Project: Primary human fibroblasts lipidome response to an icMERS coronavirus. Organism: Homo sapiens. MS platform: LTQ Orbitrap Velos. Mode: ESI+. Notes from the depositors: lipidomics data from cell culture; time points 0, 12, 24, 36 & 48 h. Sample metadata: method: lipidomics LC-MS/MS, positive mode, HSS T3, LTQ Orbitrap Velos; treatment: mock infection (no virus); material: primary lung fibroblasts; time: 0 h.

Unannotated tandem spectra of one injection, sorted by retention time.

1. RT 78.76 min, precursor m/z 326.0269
266.990 100
266.006 40
224.979 36
223.978 6

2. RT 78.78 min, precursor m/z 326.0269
266.162 100
308.272 63
267.121 38
307.315 24
268.159 10
309.086 9
283.262 8
225.244 7
284.252 7
152.022 5
271.017 5
242.205 5
233.132 5
297.281 5
181.232 5
137.094 4
114.970 4
196.055 4

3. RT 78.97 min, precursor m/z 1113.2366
1096.345 100
1095.223 91
1054.204 47
1052.646 38
943.846 30
1069.214 25
934.709 24
925.974 23
892.106 22
612.632 22
1039.271 22
1051.249 22
837.893 20
695.214 17
917.696 17
810.874 17
1047.404 17
531.368 15

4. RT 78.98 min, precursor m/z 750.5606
184.074 100
185.077 26
186.079 10
125.001 7
612.448 7
488.190 7
302.282 6
526.522 6
400.082 6
357.761 6
165.041 6
379.301 6
439.280 5
127.008 5

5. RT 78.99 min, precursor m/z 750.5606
732.638 100
184.034 85
626.760 72
387.291 56
390.326 45
596.838 41
595.779 36
690.725 35
364.414 29
283.263 26
594.825 24
186.064 19
185.187 18
508.609 18
706.171 16
604.802 15
609.703 13
625.821 12

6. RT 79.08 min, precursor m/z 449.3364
431.483 100
291.286 66
141.069 60
290.166 53
142.147 37
391.339 35
309.300 32
308.257 21
85.110 19
289.276 19
389.370 17
432.279 14
433.280 12
307.217 10
256.249 7
387.951 6
347.254 6
100.054 6

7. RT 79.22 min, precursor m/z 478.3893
460.302 100
461.268 67
420.270 49
418.241 36
419.395 30
470.211 25
454.320 15
433.427 14
388.326 12
443.307 11
347.666 9
423.492 8
468.539 8
367.401 7
371.124 7
390.356 7
442.511 7
415.362 7

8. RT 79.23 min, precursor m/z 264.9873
222.977 100
264.987 69
223.978 63
224.979 26
221.993 8
207.003 7

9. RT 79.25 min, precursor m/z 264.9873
132.144 100
133.054 97
247.226 68
237.192 23
223.193 17
205.073 16
181.171 14
246.305 13
207.236 11
134.073 10
229.260 9
111.108 9
149.037 8
224.207 8
166.178 7
151.156 7
125.031 7
177.227 6

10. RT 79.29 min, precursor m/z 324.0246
264.172 100
306.343 91
305.338 73
265.140 71
307.364 69
180.125 30
266.835 20
266.071 19
225.131 17
289.181 15
281.177 15
179.051 13
282.344 11
155.049 11
207.084 8
268.213 8
296.082 8
292.274 6

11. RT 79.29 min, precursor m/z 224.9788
224.979 100
179.027 11
166.957 10
138.000 7
162.000 4
164.922 2
183.113 2
197.038 2
166.979 1
196.966 1
156.011 1
184.968 1
180.011 1
138.985 1
122.989 1

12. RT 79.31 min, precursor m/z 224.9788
179.052 100
207.149 78
197.193 24
189.206 20
184.105 15
165.108 13
167.048 9
164.006 8
141.071 6
137.965 5
153.081 5
123.148 4
181.177 4
182.118 4

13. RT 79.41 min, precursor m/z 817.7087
183.997 100
799.836 32
184.999 32
186.059 9
757.339 7
800.790 5

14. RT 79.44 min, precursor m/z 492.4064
474.458 100
434.409 62
432.268 58
475.436 57
446.839 22
270.328 21
457.309 20
483.511 18
433.397 17
456.266 16
407.147 14
168.004 10
462.363 9
325.235 9
411.372 9
251.105 9
209.148 8
435.329 8

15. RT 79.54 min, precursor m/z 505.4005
487.508 100
447.333 41
488.462 37
445.461 29
496.939 18
459.210 14
463.308 12
417.407 9
469.438 8
497.567 8
311.281 7
165.098 7
456.509 7
179.048 6
421.146 6
207.156 6
297.211 6
489.251 6

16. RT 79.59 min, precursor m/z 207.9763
207.976 100
166.088 3
190.158 2
190.122 2
148.112 1
149.062 1
133.971 1
195.026 1

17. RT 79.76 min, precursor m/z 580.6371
562.667 100
563.685 57
296.308 20
268.321 7
521.485 7
520.371 5

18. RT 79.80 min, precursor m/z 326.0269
266.990 100
266.006 40
224.979 36
223.978 6

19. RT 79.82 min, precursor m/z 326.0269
265.971 100
267.055 42
308.383 40
309.339 37
307.359 19
268.128 17
284.250 14
239.099 7
269.243 6
197.255 6
111.146 6
281.311 6
97.059 6
109.081 5
274.338 5
251.290 5
255.198 5
241.759 4

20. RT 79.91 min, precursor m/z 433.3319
289.107 100
275.160 85
415.357 60
141.066 57
127.100 47
293.199 37
321.049 34
375.027 33
85.089 31
416.362 31
373.224 25
149.100 21
323.001 21
307.295 17
319.072 9
99.130 8
300.184 6
376.009 6

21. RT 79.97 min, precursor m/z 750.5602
184.074 100
185.077 23
626.588 12
181.967 6
584.138 6
214.851 6
186.080 6
207.961 5
216.145 5
598.868 5
361.696 5
391.708 5
194.970 5
711.949 5
654.777 5
100.111 5
592.507 4
407.103 4

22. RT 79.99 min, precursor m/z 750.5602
732.741 100
184.075 93
626.736 70
364.368 50
387.423 34
690.760 32
733.736 25
479.555 25
519.827 22
459.942 21
493.680 20
692.571 18
611.496 16
638.837 15
386.355 15
714.988 14
690.020 13
609.629 13

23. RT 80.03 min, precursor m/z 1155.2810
1138.454 100
1081.516 47
1116.635 45
1087.839 44
1111.427 41
1137.307 38
1096.307 36
1069.918 36
1107.253 33
1095.567 29
1009.163 27
1047.057 27
1098.389 23
703.203 20
541.601 20
1104.225 16
483.007 15
963.966 14

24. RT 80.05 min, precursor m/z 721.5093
661.597 100
702.978 81
703.909 73
184.103 46
663.488 28
533.478 25
704.650 25
676.954 23
515.386 21
677.718 19
595.555 18
470.669 18
662.515 16
636.227 16
689.571 14
369.280 14
437.287 14
185.101 13

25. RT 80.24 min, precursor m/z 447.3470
289.133 100
141.125 68
307.203 38
85.050 22
99.107 16
148.975 7

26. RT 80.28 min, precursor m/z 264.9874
222.977 100
223.978 67
264.987 47
224.979 26
221.993 9
207.003 6

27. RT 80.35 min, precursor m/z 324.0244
306.296 100
264.088 78
265.138 42
307.353 26
179.131 22
267.210 22
266.080 20
288.225 19
227.290 13
280.027 10
296.346 10
247.273 8
277.317 7
300.178 7
194.232 7
171.191 6
275.259 6
195.014 6

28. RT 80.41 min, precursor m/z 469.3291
452.548 100
329.298 78
460.781 65
409.322 59
451.010 53
439.410 34
410.465 24
430.469 22
411.349 20
351.363 10
338.188 10
434.713 9
255.141 9
392.359 9
213.270 8
381.311 8
443.094 7
330.214 7

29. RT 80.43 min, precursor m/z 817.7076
184.029 100
799.833 36
185.090 24
186.009 9
757.801 7
801.033 7

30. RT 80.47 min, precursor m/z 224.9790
224.979 100
166.957 10
179.027 9
138.001 5
162.001 3
164.923 2
183.113 2
196.967 2
166.979 2
197.038 1
156.011 1
180.011 1
105.034 1
207.976 1

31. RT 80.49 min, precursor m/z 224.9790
179.108 100
207.211 53
165.113 30
184.107 26
197.089 20
181.970 12
196.159 7
166.189 6
109.130 5
111.040 5
164.195 5
144.187 4
125.101 4

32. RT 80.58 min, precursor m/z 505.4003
487.521 100
488.483 38
447.287 30
496.885 28
445.251 24
497.559 9
463.398 8
365.284 7
360.143 7
411.259 7
459.994 7
256.163 7
333.330 7
275.245 7
451.495 6
193.181 6
227.188 6
392.326 6

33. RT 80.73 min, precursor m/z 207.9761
207.976 100
166.087 2
166.943 2
190.159 1
165.114 1
176.166 1
192.903 1
177.106 1

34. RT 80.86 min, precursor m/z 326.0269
266.056 100
308.360 45
267.107 28
309.281 17
283.043 12
284.176 8
280.196 8
181.932 7
256.181 6
252.243 6
269.275 5

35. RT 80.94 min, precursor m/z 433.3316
275.119 100
289.170 82
127.034 57
415.503 55
141.048 54
320.914 37
293.272 33
375.275 32
416.391 31
323.027 24
149.125 24
307.300 22
373.136 13
348.127 11
392.379 11
99.100 8
389.324 6
178.022 5

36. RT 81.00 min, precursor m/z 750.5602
184.074 100
185.076 21
626.586 11
186.080 7
188.780 6
718.262 6
274.765 6
593.204 6
266.194 5
167.995 5

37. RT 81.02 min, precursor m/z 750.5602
626.621 100
390.288 91
387.268 62
184.031 46
732.571 40
733.622 37
364.370 31
707.656 23
185.135 21
580.375 18
712.511 18
636.300 17
609.715 17
507.478 14
328.169 13
715.842 13
448.984 12
370.386 12

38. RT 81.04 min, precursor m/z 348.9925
331.338 100
330.274 21
332.067 20
251.824 13
321.069 13
307.170 13
151.111 13
340.287 12
273.109 12
261.313 12
195.105 11
313.356 9
291.173 8
179.189 7
289.156 6
279.289 6
206.206 6
233.125 6

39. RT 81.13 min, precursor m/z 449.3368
431.357 100
141.118 69
291.269 55
290.174 51
391.357 42
142.147 39
309.302 38
289.307 24
389.298 21
308.308 20
432.335 19
85.055 18
413.396 13
149.035 12
403.488 11
433.206 10
392.064 9
277.220 9

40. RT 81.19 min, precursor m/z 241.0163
181.982 100
181.022 97
223.151 64
205.140 18
194.251 12
195.194 12
183.063 11
199.221 8
166.118 7
157.148 6
139.068 6
154.068 6
111.059 5

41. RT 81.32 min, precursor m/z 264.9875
222.977 100
264.987 72
223.978 68
224.979 28
221.993 8
207.003 5

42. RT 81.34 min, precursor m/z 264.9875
131.999 100
133.089 79
247.258 77
205.116 36
181.064 28
134.177 19
207.026 19
229.144 14
191.138 11
171.099 9
165.193 9
237.107 9
122.081 8
163.116 8
149.112 7
223.099 7
246.076 7
206.005 6

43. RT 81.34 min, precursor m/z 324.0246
264.987 100
222.977 46
264.003 41

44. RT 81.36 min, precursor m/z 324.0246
264.138 100
265.120 78
305.366 57
266.027 51
288.350 38
268.207 37
123.095 35
179.168 32
250.217 26
231.162 25
239.256 23
280.276 23
282.316 20
179.988 15
257.114 14
278.252 12
199.928 12
281.127 12

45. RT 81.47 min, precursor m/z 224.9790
224.979 100
166.958 11
179.027 7
138.001 5
162.001 3
183.113 2
164.923 2
196.966 1
197.038 1
166.979 1
180.011 1
105.033 1
165.138 1
156.011 1
184.968 1

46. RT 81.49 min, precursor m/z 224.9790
207.126 100
179.140 80
197.232 40
189.199 32
184.059 30
207.835 19
183.139 16
166.965 16
165.132 10
123.151 7
97.007 7
161.123 6
182.167 5
175.161 5
139.918 4

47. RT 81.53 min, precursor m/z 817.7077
183.985 100
799.962 25
185.066 23
186.029 7
758.282 5

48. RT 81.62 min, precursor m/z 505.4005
487.452 100
496.715 34
447.197 27
488.407 27
445.146 15
459.530 12
461.197 11
469.535 10
403.385 8
497.466 8
413.443 7
451.358 6
265.192 6
235.139 6
444.110 6
368.148 6
411.383 5
123.109 5

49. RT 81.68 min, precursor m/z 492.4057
447.425 100
474.572 65
432.301 35
434.510 19
484.221 16
420.452 14
433.358 12
407.196 11
358.373 10
451.395 10
325.182 10
348.173 10
392.204 10
142.095 10
483.436 9
405.383 9
457.492 8
401.356 8

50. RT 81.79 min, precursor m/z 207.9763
207.976 100
166.086 2
148.113 2
190.159 1
175.107 1
148.841 1
118.085 1
143.942 1

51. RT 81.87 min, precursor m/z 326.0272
266.023 100
308.251 56
309.217 29
267.042 26
307.383 19
289.325 10
282.339 10
283.294 9
284.078 7
269.192 7
268.167 7
290.198 6
141.074 5
253.157 5
318.289 5
234.291 5
140.114 5

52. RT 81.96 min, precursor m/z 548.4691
475.341 100
531.484 74
530.523 66
490.443 37
489.312 36
488.277 26
540.014 22
463.195 18
270.883 18
306.188 17
305.203 15
418.222 14
173.220 12
532.530 12
506.421 12
529.635 10
503.332 9
255.171 9

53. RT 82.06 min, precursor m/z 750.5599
626.719 100
732.882 48
390.392 45
184.114 43
690.696 29
609.709 22
556.694 20
364.395 20
715.777 19
733.715 18
507.522 18
627.746 17
665.340 16
283.299 15
663.634 15
186.187 14
705.001 13
686.836 13

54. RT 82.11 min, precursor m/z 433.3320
275.077 100
141.138 72
289.185 71
127.023 51
293.253 34
85.080 33
149.029 33
416.391 32
375.267 28
322.935 26
321.024 24
99.121 23
373.185 21
307.239 21
374.200 7
319.079 6
389.239 6
398.326 6

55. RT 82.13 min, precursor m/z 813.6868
184.031 100
795.790 40
754.764 12
728.511 6
753.752 6
778.665 4
673.577 4

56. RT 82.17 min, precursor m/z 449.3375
431.471 100
291.127 84
142.135 56
391.278 48
290.212 45
141.059 44
413.487 26
389.223 24
289.244 24
309.298 21
85.113 21
308.276 19
99.085 13
433.188 10
349.282 10
407.224 10
390.260 9
179.018 7

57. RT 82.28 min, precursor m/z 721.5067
703.827 100
704.698 88
184.116 83
661.634 65
705.388 57
703.209 49
570.518 46
595.369 43
419.671 31
672.864 29
339.122 27
634.691 26
664.364 26
464.860 23
342.835 21
597.692 21
145.940 21
627.924 21

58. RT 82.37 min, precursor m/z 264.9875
222.977 100
264.987 71
223.978 67
224.979 27
221.993 11
207.003 5

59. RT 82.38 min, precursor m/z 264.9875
133.160 100
132.105 63
205.195 21
207.225 18
181.093 17
219.226 12
223.271 10
248.067 10
149.113 8
195.171 8
221.164 8
191.241 6
194.074 6
203.243 4
66.960 4

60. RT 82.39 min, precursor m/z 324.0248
264.987 100
222.977 40
264.003 38
